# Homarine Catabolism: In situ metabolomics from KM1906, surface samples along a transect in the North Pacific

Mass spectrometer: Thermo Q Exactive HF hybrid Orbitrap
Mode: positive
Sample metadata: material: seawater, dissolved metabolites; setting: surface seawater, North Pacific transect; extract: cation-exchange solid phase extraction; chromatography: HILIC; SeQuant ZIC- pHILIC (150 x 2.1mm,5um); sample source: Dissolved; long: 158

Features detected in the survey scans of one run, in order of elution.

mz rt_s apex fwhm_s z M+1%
128.071 4 4.6e4 9 - -
400.888 6 6.6e4 91 - -
127.087 6 6.2e4 5 - -
82.066 6 6.1e4 6 - -
365.104 8 4.8e4 8 - -
289.249 8 2.9e4 56 - -
131.043 8 2.5e4 6 - -
436.343 9 5.9e4 23 - -
286.213 9 4.1e4 21 - -
208.191 9 3.9e4 13 - -
110.072 9 3.2e4 18 - -
354.099 10 5.9e4 12 - -
69.045 10 4.7e4 17 - -
227.386 10 4.4e4 5 - -
144.081 10 4.0e4 17 - -
160.023 10 3.8e4 14 - -
136.076 10 3.4e4 20 - -
211.108 10 3.3e4 13 - -
101.108 10 3.2e4 16 - -
112.089 10 3.1e4 9 - -
120.081 10 2.8e4 30 - -
182.027 10 2.6e4 10 - -
225.135 10 1.9e4 6 - -
170.118 10 1.8e4 6 - -
312.230 11 4.9e4 21 - -
199.054 11 3.7e4 14 - -
123.056 11 2.8e4 15 - -
142.159 11 2.4e4 7 - -
149.014 11 1.9e4 6 - -
124.017 11 1.8e4 8 - -
158.097 12 3.2e4 31 - -
304.249 12 2.8e4 11 - -
150.128 12 2.4e4 33 - -
124.040 12 2.4e4 6 - -
193.134 12 2.3e4 18 - -
81.054 12 1.6e4 8 - -
112.051 13 2.8e4 28 - -
273.254 13 2.5e4 18 - -
113.046 13 1.5e4 5 - -
162.985 14 2.6e4 10 - -
